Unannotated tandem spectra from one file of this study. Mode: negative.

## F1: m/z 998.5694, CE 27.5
{86.9847, 82}
{93.0811, 75}
{467.7460, 94}
{536.1089, 98}
{654.5048, 100}

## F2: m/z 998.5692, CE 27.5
{227.8847, 98}
{277.2159, 100}
{328.9843, 92}
{731.8693, 96}

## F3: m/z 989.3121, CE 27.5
{151.0037, 7}
{178.9984, 3}
{243.0295, 5}
{255.0298, 15}
{271.0246, 33}
{300.0274, 64}
{301.0348, 20}
{609.1458, 100}
{610.1475, 6}

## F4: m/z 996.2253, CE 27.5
{151.0037, 6}
{178.9987, 3}
{243.0298, 5}
{255.0298, 14}
{271.0247, 31}
{300.0274, 64}
{301.0349, 24}
{609.1459, 100}
{610.1490, 6}

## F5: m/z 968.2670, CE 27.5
{151.0036, 6}
{243.0298, 5}
{255.0299, 14}
{271.0247, 30}
{300.0274, 67}
{301.0346, 20}
{609.1459, 100}
{610.1494, 9}

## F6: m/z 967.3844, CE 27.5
{79.9573, 4}
{96.9601, 72}
{289.1114, 100}

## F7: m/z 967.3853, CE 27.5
{79.9572, 5}
{96.9601, 78}
{289.1114, 100}
{290.1147, 4}

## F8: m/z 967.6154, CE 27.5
{79.9572, 4}
{96.9601, 72}
{289.1112, 100}
{290.1145, 3}

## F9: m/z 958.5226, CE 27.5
{72.9255, 63}
{206.8087, 64}
{209.1179, 96}
{216.1049, 68}
{224.1500, 65}
{255.2318, 83}
{268.1962, 67}
{279.8095, 72}
{397.1321, 100}
{631.4168, 72}

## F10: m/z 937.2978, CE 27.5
{71.0138, 7}
{85.0294, 4}
{101.0242, 3}
{113.0244, 4}
{151.0036, 6}
{243.0291, 5}
{255.0295, 14}
{271.0245, 31}
{300.0273, 67}
{301.0347, 30}
{369.1914, 35}
{387.2021, 23}
{429.2127, 21}
{463.0878, 100}
{464.0909, 8}

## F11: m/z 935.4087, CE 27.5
{495.1660, 7}
{551.1941, 24}
{627.2097, 100}
{628.2116, 12}

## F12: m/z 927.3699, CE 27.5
{79.9572, 4}
{96.9601, 66}
{289.1113, 100}
{290.1144, 5}

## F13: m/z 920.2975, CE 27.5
{99.0088, 44}
{210.0685, 100}
{211.0718, 43}
{225.0913, 93}
{226.0953, 58}
{247.7814, 38}
{344.3148, 32}
{544.6968, 32}
{641.1010, 29}
{758.4629, 34}
{828.2772, 52}
{850.0277, 35}
{881.5498, 38}

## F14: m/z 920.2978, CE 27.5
{75.3216, 65}
{90.5072, 72}
{95.2061, 69}
{225.0927, 100}
{308.0700, 71}
{351.4952, 65}
{658.5278, 90}

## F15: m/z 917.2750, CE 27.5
{96.9601, 57}
{307.1217, 100}
{308.1251, 4}

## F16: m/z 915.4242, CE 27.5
{151.0036, 4}
{243.0299, 8}
{254.0218, 3}
{255.0296, 6}
{271.0246, 40}
{272.0291, 3}
{300.0273, 50}
{301.0340, 16}
{450.2064, 3}
{463.0880, 100}
{464.0914, 9}
{465.0938, 4}

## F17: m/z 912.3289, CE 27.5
{96.9601, 100}
{137.9621, 65}
{393.9179, 71}
{861.4187, 73}

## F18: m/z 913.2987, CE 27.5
{71.0139, 4}
{89.0245, 3}
{151.0037, 9}
{178.9989, 4}
{207.1386, 4}
{209.1181, 8}
{225.1501, 3}
{243.0298, 5}
{255.0297, 16}
{269.1393, 17}
{271.0247, 34}
{300.0274, 72}
{301.0347, 35}
{449.2025, 76}
{450.2065, 4}
{463.0880, 100}
{464.0910, 7}

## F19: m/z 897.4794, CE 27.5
{121.0296, 49}
{195.1388, 6}
{223.1339, 5}
{227.1077, 6}
{275.2014, 4}
{293.2122, 100}
{294.2154, 6}
{559.2346, 5}

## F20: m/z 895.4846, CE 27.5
{97.0295, 12}
{165.1283, 7}
{171.1025, 7}
{209.1184, 3}
{227.1289, 3}
{247.2066, 5}
{291.1964, 52}
{309.2068, 100}
{310.2106, 6}

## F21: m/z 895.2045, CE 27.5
{132.0455, 6}
{151.0036, 6}
{243.0299, 5}
{255.0297, 17}
{271.0247, 30}
{300.0273, 68}
{301.0347, 26}
{345.1084, 11}
{505.0986, 100}
{506.1021, 9}

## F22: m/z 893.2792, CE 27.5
{71.0138, 4}
{99.0088, 14}
{111.0451, 4}
{121.0294, 4}
{129.0196, 3}
{134.0374, 6}
{147.0450, 5}
{149.0604, 4}
{160.0166, 9}
{175.0403, 11}
{193.0502, 11}
{210.0685, 61}
{211.0604, 5}
{211.0771, 3}
{225.0920, 100}
{226.0946, 5}
{235.0759, 7}
{236.0836, 3}
{263.0706, 3}
{264.0803, 7}
{279.1028, 4}
{323.0932, 7}
{341.1033, 12}
{473.1808, 6}
{753.2553, 23}
{779.2719, 7}
{797.2804, 9}
{825.2774, 28}
{826.2784, 5}
{893.2753, 12}

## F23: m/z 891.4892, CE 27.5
{111.0816, 14}
{137.0974, 3}
{169.1233, 4}
{171.1027, 10}
{197.1183, 58}
{211.1339, 6}
{291.1967, 19}
{309.2070, 100}
{310.2104, 6}

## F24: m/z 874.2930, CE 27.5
{61.9883, 100}

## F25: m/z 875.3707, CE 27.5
{61.9883, 7}
{69.9535, 3}
{121.0296, 50}
{457.2247, 4}
{477.2288, 6}
{519.2395, 6}
{561.2495, 100}
{562.2522, 12}

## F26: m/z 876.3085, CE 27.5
{61.9883, 100}

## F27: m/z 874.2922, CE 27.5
{61.9883, 100}

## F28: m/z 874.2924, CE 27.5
{61.9883, 100}

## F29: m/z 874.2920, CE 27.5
{61.9883, 100}

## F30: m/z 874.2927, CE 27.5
{61.9883, 100}

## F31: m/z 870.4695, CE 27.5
{61.9883, 100}

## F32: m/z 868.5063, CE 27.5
{61.9883, 100}

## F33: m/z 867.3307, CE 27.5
{229.0977, 6}
{243.1137, 12}
{244.1213, 5}
{255.1139, 5}
{257.0931, 29}
{259.1087, 12}
{272.1166, 17}
{275.1037, 14}
{290.1270, 14}
{316.1063, 6}
{331.1296, 3}
{334.1171, 9}
{349.1403, 100}
{350.1431, 6}
{517.1824, 7}

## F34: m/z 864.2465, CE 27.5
{61.9883, 100}

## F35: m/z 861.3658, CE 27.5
{61.9883, 100}

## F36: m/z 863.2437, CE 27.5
{61.9883, 3}
{78.9590, 4}
{79.9573, 5}
{96.9601, 100}

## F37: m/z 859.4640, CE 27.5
{61.9883, 5}
{99.0452, 22}
{205.1598, 9}
{227.1080, 4}
{233.1903, 4}
{277.1808, 100}
{278.1844, 5}
{537.2501, 5}

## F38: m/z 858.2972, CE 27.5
{61.9883, 100}

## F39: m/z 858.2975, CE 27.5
{61.9883, 100}

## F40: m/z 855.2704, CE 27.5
{60.9931, 18}
{88.9881, 100}
{89.0244, 11}
{101.0245, 5}

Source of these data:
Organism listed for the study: Melia azedarach
MS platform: Q Exactive
Title: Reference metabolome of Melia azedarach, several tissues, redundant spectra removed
